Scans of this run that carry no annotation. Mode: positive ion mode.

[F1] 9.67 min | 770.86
158.96 17
184.08 58
200.96 15
201.96 14
226.95 100
235.16 14
276.94 14
294.94 12
302.44 23
362.93 38
362.98 15
363.94 13
364.93 12
382.24 14
409.32 12
413.27 17
419.17 12
430.92 27
439.14 12
489.25 13
521.52 12
522.83 16
596.79 16
615.26 15
620.87 14
631.52 13
640.48 13
661.83 12
664.28 14
697.54 12
699.55 16
709.80 12
724.49 13
729.49 13
729.75 17
756.56 16

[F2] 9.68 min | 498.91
67.67 6
90.98 11
92.50 9
92.52 9
158.75 11
158.97 79
160.96 7
218.07 9
226.95 100
227.95 14
230.93 9
239.06 14
240.27 11
260.86 10
272.30 7
294.96 13
300.88 10
301.12 9
318.84 8
322.88 7
333.15 10
400.36 8
414.30 8
455.34 12
458.33 8
468.25 10
478.53 10
481.83 10
496.54 22
497.24 7
497.33 11
497.37 7
498.51 7
498.57 9
498.72 7
499.22 9

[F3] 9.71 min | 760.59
105.07 8
135.12 8
143.07 9
158.97 7
175.96 9
184.08 100
185.08 12
186.08 8
208.14 9
226.95 9
242.92 8
254.49 9
297.19 7
319.10 7
338.97 7
351.04 8
354.89 8
362.94 12
375.37 7
375.95 7
404.94 7
420.33 7
421.92 7
430.92 7
437.20 7
466.86 7
490.84 9
508.87 7
530.86 7
554.90 8
581.95 9
598.81 7
598.85 8
624.81 7
757.53 7
760.58 18

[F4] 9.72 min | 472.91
123.04 36
130.99 8
140.96 44
158.96 31
183.07 55
200.96 100
201.28 10
224.92 11
229.24 4
238.34 4
265.97 30
270.98 37
280.93 46
281.02 10
302.29 34
321.11 37
376.98 27
380.86 20
402.39 41
407.15 35
430.85 35
463.18 27
470.41 28
470.46 9
471.38 24

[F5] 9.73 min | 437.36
150.13 32
179.07 20
230.80 9
237.10 36
241.92 10
244.89 26
258.89 38
265.15 26
301.21 38
305.13 41
323.86 28
329.25 8
330.91 42
371.13 26
371.17 34
372.17 39
375.95 8
376.43 14
389.18 29
411.28 26
422.83 41
435.21 23
435.27 44
437.24 100
437.36 38
437.48 32

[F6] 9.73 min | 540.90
95.34 15
123.05 15
132.96 15
135.00 15
135.30 14
195.04 11
198.97 16
200.95 100
226.96 29
253.02 16
257.27 16
265.98 12
270.98 20
336.93 21
362.82 11
386.88 11
388.87 13
390.86 11
420.88 14
444.88 14
464.27 14
472.91 14
480.85 12
502.50 34
507.79 23
508.33 10
522.79 12
537.61 13
537.62 28
538.34 11
538.63 18
538.80 11
539.30 11
540.55 11
540.88 15
541.19 12

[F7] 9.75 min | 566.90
112.83 7
158.97 29
159.97 6
216.93 6
216.98 6
218.91 5
226.95 100
227.96 17
228.96 6
244.89 4
249.31 7
294.94 6
297.14 7
298.92 6
308.91 6
347.18 5
349.17 6
362.94 4
366.91 5
379.35 6
390.86 8
396.89 6
432.85 5
434.90 6
438.36 6
452.82 4
462.19 5
478.83 8
490.83 6
499.38 7
500.36 6
510.56 5
565.14 10
565.24 7
565.32 4
566.59 6

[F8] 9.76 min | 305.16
91.05 100
212.24 49
213.24 42
275.14 34
290.18 52
305.16 66

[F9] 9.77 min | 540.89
128.96 19
132.99 17
135.00 52
140.97 14
158.96 20
200.95 100
226.95 41
252.97 19
264.14 19
264.27 17
266.99 25
268.96 13
270.98 19
293.13 10
297.01 23
300.89 14
337.94 23
339.15 20
421.34 19
476.82 14
481.27 27
485.36 12
493.57 22
499.27 21
502.50 22
502.54 20
506.86 16
537.35 15
537.61 56
537.64 26
538.59 16
538.63 21
538.82 16
538.88 13
540.63 18
540.81 15

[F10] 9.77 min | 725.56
129.06 26
135.00 32
158.97 31
173.08 50
191.19 35
226.95 30
240.92 30
249.15 26
260.13 32
261.11 37
267.22 27
308.90 42
309.08 28
322.87 34
362.28 31
362.92 51
366.89 33
410.88 27
453.88 26
462.88 31
466.55 26
500.82 29
502.88 30
519.34 29
523.86 26
526.83 28
582.60 27
628.53 26
636.87 30
644.41 49
666.49 90
667.48 40
685.45 33
702.94 30
725.45 27
725.56 100

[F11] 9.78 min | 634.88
155.19 7
158.96 15
159.00 4
166.09 9
223.05 5
226.95 100
227.95 5
228.96 5
229.55 4
229.62 5
274.15 6
277.16 4
287.98 4
293.17 6
294.94 5
295.95 6
310.98 5
341.06 8
362.93 17
364.93 4
369.05 5
382.31 4
400.87 9
430.91 6
458.85 3
515.46 4
524.24 4
560.40 3
566.07 4
578.86 5
580.18 4
591.34 3
632.50 4
632.54 4
633.27 5
634.73 5

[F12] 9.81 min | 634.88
156.10 6
157.09 6
158.96 16
162.05 6
176.98 5
200.95 6
226.90 7
226.96 100
227.96 9
228.96 13
244.97 7
247.92 7
294.94 20
322.87 6
323.00 6
332.89 6
361.10 8
362.93 6
364.86 6
376.17 7
383.90 6
390.88 10
391.86 6
398.90 5
411.92 6
439.37 7
459.87 5
501.47 7
503.40 7
520.82 6
521.28 6
527.15 6
568.49 6
573.42 7
632.44 7
635.14 7

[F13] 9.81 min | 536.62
129.98 13
133.29 6
137.06 11
155.07 7
158.97 8
167.10 7
200.96 6
226.95 9
227.96 9
236.24 9
237.12 11
265.27 9
265.96 9
267.27 10
284.30 9
289.90 8
295.14 7
300.07 8
330.90 15
371.88 5
390.91 8
399.14 12
415.82 11
443.25 7
466.86 6
483.82 7
504.74 10
524.17 4
525.30 8
533.84 9
534.06 6
534.40 7
536.41 9
536.62 100
536.74 7
536.97 3

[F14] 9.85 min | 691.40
129.99 13
133.08 14
158.97 16
184.08 17
216.94 19
226.95 35
238.12 19
239.97 18
243.94 12
265.97 18
280.91 13
285.11 12
316.19 11
349.20 13
352.90 38
353.93 13
388.35 12
409.91 16
417.90 13
419.87 14
420.89 12
430.91 27
457.34 14
466.55 22
466.87 14
467.55 27
470.34 13
472.89 14
486.83 12
488.84 14
593.34 14
625.47 15
648.46 13
691.40 100
691.49 14
691.65 13

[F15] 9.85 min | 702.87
75.53 12
99.12 9
109.32 9
158.97 22
184.08 90
206.09 9
226.95 100
235.18 8
252.27 13
253.27 7
264.27 90
265.27 25
265.97 8
266.27 9
282.28 20
283.28 7
294.94 8
310.92 8
330.90 7
362.93 36
430.92 22
487.41 9
490.48 8
498.86 8
502.50 29
503.51 12
520.52 32
521.52 10
522.51 8
592.87 8
648.55 9
670.88 8
681.57 9
683.59 13
699.53 12
702.56 8

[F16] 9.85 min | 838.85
158.97 55
184.08 27
200.96 26
208.00 27
226.95 100
268.95 21
271.98 25
286.84 37
292.93 21
294.95 51
356.84 24
361.27 26
362.93 58
398.88 30
430.92 99
431.91 40
469.34 24
476.39 22
501.91 28
566.91 30
632.31 25
635.31 22
641.28 27
641.80 23
657.61 22
668.49 20
669.73 26
678.74 32
699.78 26
737.45 34
763.60 24
768.53 19
785.76 21
797.80 19
811.72 19
836.53 20

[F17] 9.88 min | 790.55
137.06 6
176.97 7
180.10 8
184.07 65
191.13 6
198.97 6
200.95 6
226.95 17
243.94 7
244.05 6
337.23 6
390.30 6
428.25 7
542.80 6
561.79 6
582.49 8
598.80 6
605.54 13
609.79 6
610.78 7
611.33 7
628.79 6
647.51 6
654.46 7
659.77 6
674.79 6
721.50 6
722.56 100
723.31 6
723.56 48
724.57 12
725.56 10
726.57 11
744.52 8
788.61 12
790.64 8

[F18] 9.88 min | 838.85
106.95 15
129.99 20
139.06 16
150.14 17
158.97 15
184.08 20
226.96 78
257.93 16
269.04 15
270.98 27
294.94 30
306.26 20
311.01 17
362.93 55
430.91 100
431.93 22
432.92 21
452.89 16
507.13 14
541.86 19
626.77 17
634.89 14
638.81 15
642.83 13
662.76 15
672.25 14
683.15 14
697.53 16
698.81 26
701.26 19
704.67 18
714.72 23
723.57 21
771.49 15
782.57 14
836.52 14

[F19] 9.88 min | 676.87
158.96 14
183.86 11
184.08 100
185.08 23
200.95 25
226.95 29
265.97 14
269.97 12
270.99 16
298.92 11
311.93 14
336.94 61
354.90 13
362.93 12
383.17 11
401.94 14
403.34 12
404.92 51
406.96 13
408.16 14
446.89 13
471.92 11
472.91 49
491.84 17
498.31 16
540.90 18
548.80 21
561.83 13
569.81 16
572.77 14
574.85 15
577.77 15
605.90 15
630.69 20
645.39 12
676.54 21

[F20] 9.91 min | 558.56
150.12 26
158.97 30
200.96 32
216.93 88
222.91 27
226.96 36
230.93 26
240.91 50
259.98 36
265.97 30
267.09 35
271.28 39
275.90 26
280.91 32
285.13 26
293.14 25
298.91 42
308.91 32
330.86 32
330.89 68
334.87 28
336.93 26
357.19 27
366.90 30
370.89 31
398.88 28
425.13 31
428.83 26
480.85 37
490.81 28
555.56 25
556.33 32
556.42 26
556.48 32
556.55 35
558.56 100

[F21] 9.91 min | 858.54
158.97 58
177.17 22
184.08 49
226.95 44
227.95 23
264.28 22
265.98 28
336.94 22
342.16 28
379.92 26
413.27 46
430.91 22
447.89 40
447.90 22
447.91 31
450.85 24
466.54 26
470.33 24
488.85 29
498.91 30
502.89 32
515.90 26
628.80 22
633.80 22
650.77 32
696.83 35
722.56 100
722.61 22
723.57 42
724.57 41
725.59 22
726.56 23
744.57 27
770.51 27
788.54 25
792.54 24

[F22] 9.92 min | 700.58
117.09 6
158.97 13
184.08 37
198.96 6
222.19 6
226.95 100
229.38 6
235.19 6
251.15 7
252.24 7
252.27 6
255.12 5
257.17 8
264.27 66
265.28 7
282.29 8
282.52 7
294.94 13
362.93 23
363.96 6
381.23 6
427.16 6
430.92 9
491.51 7
502.51 16
503.51 12
515.46 13
520.52 22
521.52 11
525.34 5
638.46 9
639.47 10
646.84 6
682.56 14
683.57 7
697.30 6

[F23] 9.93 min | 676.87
135.01 8
151.13 9
158.97 18
166.10 12
183.18 8
184.08 100
185.08 20
200.95 33
201.95 7
211.00 9
218.92 8
219.15 15
226.95 25
265.96 11
268.97 9
270.98 17
295.16 8
321.17 7
336.20 7
336.93 32
337.06 8
337.94 11
381.30 8
404.93 8
415.17 9
417.19 8
417.24 8
434.90 8
452.86 7
466.53 9
493.35 8
506.84 8
525.79 13
611.64 9
676.48 9
676.59 8

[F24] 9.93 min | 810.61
146.98 22
150.13 24
158.97 23
184.07 44
226.96 100
263.20 27
334.95 22
336.94 36
339.29 21
362.95 31
404.93 37
430.91 25
452.27 27
467.22 27
469.36 40
469.93 21
472.91 59
492.88 31
535.10 22
540.80 20
551.80 22
556.83 25
565.82 29
590.81 27
605.56 21
608.90 20
629.56 25
669.21 26
689.64 25
701.70 25
738.56 21
739.40 20
750.56 24
751.53 31
808.47 22
810.48 23

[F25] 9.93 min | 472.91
133.02 45
135.00 50
158.97 47
159.97 35
165.09 42
200.96 100
201.97 49
226.96 59
240.97 40
243.01 6
262.90 48
298.87 43
330.89 31
339.23 36
347.25 25
382.43 54
429.30 35
465.03 19
471.23 27
471.33 29
471.39 35

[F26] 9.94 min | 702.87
158.97 8
184.08 49
186.44 5
200.96 12
221.11 6
221.14 6
226.95 100
228.96 11
239.97 9
252.27 7
264.27 19
282.28 10
294.94 16
345.16 6
362.93 35
363.94 13
366.92 5
392.87 7
395.24 5
408.81 6
430.93 11
440.84 8
466.55 8
469.37 9
469.98 6
502.49 6
504.52 11
517.48 6
521.52 7
614.56 6
640.47 6
643.52 7
699.67 6
700.59 13
700.67 5
702.60 5

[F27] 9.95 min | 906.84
158.97 19
165.02 24
213.17 26
226.95 44
227.95 21
242.92 22
263.14 19
283.02 24
294.94 24
295.95 26
296.06 29
362.93 42
363.94 35
413.26 22
428.20 19
430.92 100
475.29 19
498.91 74
499.91 28
504.53 19
508.80 19
516.86 23
566.90 41
575.49 26
623.80 23
632.75 20
634.82 21
634.88 23
669.32 19
698.64 22
709.79 25
723.77 25
793.52 19
805.70 22
835.68 23
903.78 20

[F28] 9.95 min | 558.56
120.99 21
132.97 23
135.01 19
158.96 19
165.07 34
169.05 28
200.95 31
216.93 28
217.95 36
218.92 37
226.95 29
239.11 25
239.82 26
240.92 25
242.91 27
270.98 29
295.94 31
308.91 18
309.91 21
312.88 23
322.88 19
330.89 40
331.91 22
342.94 24
348.27 31
357.15 28
360.83 27
366.90 26
376.89 25
388.89 20
419.17 19
434.95 19
444.23 18
513.79 23
515.33 29
558.57 100

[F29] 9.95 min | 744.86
155.11 33
184.08 25
200.95 60
221.01 33
226.95 36
227.95 29
232.90 27
265.97 25
270.98 43
271.99 26
272.98 23
301.14 43
311.30 32
334.97 24
336.93 100
337.93 25
338.94 26
352.90 25
385.19 24
386.18 25
401.94 34
404.92 73
405.22 23
438.87 24
452.89 29
466.53 24
472.92 28
474.95 25
506.80 25
531.28 31
551.30 25
578.53 26
595.84 23
603.55 42
656.86 28
741.48 23

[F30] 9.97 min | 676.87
98.98 14
129.99 13
135.00 17
158.96 15
184.08 57
185.07 12
186.07 16
200.95 100
201.96 11
226.95 21
227.95 28
239.97 13
264.28 15
265.96 25
266.96 14
268.96 20
270.98 21
276.94 14
293.14 11
308.91 12
336.93 31
362.94 15
378.93 14
404.91 12
407.18 11
429.38 12
466.55 13
473.43 11
480.83 12
509.30 12
513.79 12
545.47 12
674.49 12
676.55 13
676.77 10
677.15 17

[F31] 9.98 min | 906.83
200.95 29
226.95 49
232.90 27
261.14 25
329.24 26
362.93 49
363.92 40
379.21 29
430.92 92
431.91 26
432.92 33
444.90 29
475.14 32
477.12 28
488.90 47
497.24 39
498.90 71
498.95 31
499.12 46
566.89 100
583.86 25
634.87 49
635.88 25
655.44 28
680.39 27
756.53 25
759.77 27
776.77 25
782.57 26
786.71 23
790.22 36
813.23 35
868.87 27
902.56 28
904.52 30
904.75 27

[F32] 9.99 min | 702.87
64.68 4
125.00 7
158.97 11
184.08 24
184.12 4
185.07 3
186.08 4
223.09 4
226.95 100
228.96 3
235.17 4
264.27 4
264.30 3
294.94 11
295.95 4
298.02 5
337.28 8
338.27 5
362.94 11
364.94 4
367.17 3
389.23 4
390.88 4
417.97 4
430.92 12
457.94 3
458.86 4
519.96 4
663.16 3
666.46 5
676.82 4
684.54 5
685.57 5
692.83 3
699.39 4
700.59 9

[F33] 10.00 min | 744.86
136.11 36
145.97 35
158.96 34
200.95 44
202.96 29
226.95 56
265.97 37
267.14 29
270.99 27
294.94 32
312.54 39
335.19 34
336.92 68
336.95 26
338.96 27
358.71 29
378.93 33
388.86 32
397.24 26
404.92 39
419.39 28
472.91 100
491.92 30
537.92 35
540.89 58
542.96 28
544.86 26
597.24 31
612.30 26
658.31 46
662.81 30
664.83 31
675.53 28
690.33 36
710.42 32
742.63 28

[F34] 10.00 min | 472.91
129.99 25
130.99 28
135.01 56
136.01 25
158.97 25
200.96 100
202.92 7
203.00 30
220.05 10
222.91 28
226.95 12
240.20 22
242.94 22
254.29 15
261.75 3
265.54 15
265.97 23
269.13 21
283.78 5
303.01 25
330.32 11
339.16 28
361.16 13
364.16 17
400.87 15
415.24 20
469.54 27
470.28 19
470.36 17
471.34 17

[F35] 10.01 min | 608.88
132.99 16
135.00 22
200.95 100
201.96 12
226.96 19
227.96 11
228.95 8
249.11 13
265.96 14
266.96 8
270.97 20
273.98 15
282.27 9
283.27 10
305.08 14
310.93 13
336.93 33
353.35 15
361.89 13
378.35 10
390.86 15
398.89 15
413.28 10
451.86 9
479.27 10
520.81 11
542.33 9
542.83 13
561.77 9
575.86 12
590.63 11
606.37 9
606.42 10
606.68 11
607.34 10
608.90 10

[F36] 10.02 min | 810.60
150.13 26
158.96 41
184.08 73
186.12 37
208.00 57
226.95 68
265.97 48
271.11 25
274.23 71
277.19 30
297.18 25
337.94 31
348.18 24
362.93 24
430.94 27
467.25 31
469.94 35
472.91 35
474.95 32
526.83 24
533.79 34
605.55 30
616.80 28
627.54 23
628.55 50
628.76 23
638.46 47
645.25 29
673.32 23
675.88 41
682.77 26
713.76 26
749.49 31
751.52 30
808.08 30
810.60 100

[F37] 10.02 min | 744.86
158.97 43
183.10 27
198.96 20
200.95 100
213.11 23
226.96 92
265.96 45
270.98 23
279.18 31
288.93 21
335.23 21
336.93 79
336.97 34
360.39 18
378.27 19
399.21 20
404.92 22
406.90 20
419.22 23
422.88 24
472.91 36
476.19 19
502.90 21
527.32 19
571.78 27
583.74 23
589.85 19
595.89 19
602.84 18
603.52 20
604.53 59
605.55 30
649.51 21
703.06 22
708.47 20
724.71 22

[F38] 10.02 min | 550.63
126.90 15
144.99 18
158.97 16
175.00 17
216.92 22
226.97 20
230.93 39
254.28 15
262.90 16
276.93 19
283.32 16
302.88 17
313.19 21
322.89 19
333.20 17
334.86 21
336.93 18
341.91 15
374.96 20
381.29 16
414.05 13
421.11 15
421.88 16
436.84 15
449.29 14
479.55 13
479.89 16
494.56 13
521.58 14
525.31 13
537.82 15
538.82 20
548.35 15
548.99 23
550.42 18
550.63 100

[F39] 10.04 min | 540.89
129.99 19
135.01 21
146.98 22
158.97 20
185.11 33
189.11 26
197.98 24
200.95 100
201.06 25
215.49 20
226.95 44
265.97 37
266.97 28
268.94 24
268.96 26
270.98 39
294.94 18
315.00 19
317.91 20
329.24 21
336.93 70
337.13 20
337.93 25
361.33 20
386.20 32
404.92 22
406.96 19
418.23 28
424.86 25
471.34 23
506.31 26
537.63 51
537.81 19
538.60 42
538.61 23
538.63 22

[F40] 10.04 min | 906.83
158.97 23
184.08 24
226.95 55
268.94 22
294.94 63
321.13 30
345.16 28
362.93 30
364.93 21
422.36 22
430.92 100
432.92 63
498.91 87
499.91 20
500.90 26
500.98 25
503.90 25
566.90 57
596.81 26
599.49 25
612.88 39
616.79 22
617.08 27
628.74 28
634.89 23
700.74 27
739.42 28
759.28 33
762.78 35
763.29 22
805.71 31
815.24 22
840.57 22
840.64 24
845.01 34
903.71 27

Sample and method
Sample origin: Homo sapiens
Acquired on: maXis
Preparation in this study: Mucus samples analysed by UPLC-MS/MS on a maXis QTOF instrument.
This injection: material: sinus mucus
Study: CF sinusitis samples
Keywords: cystic fibrosis, sinusitis, sputum
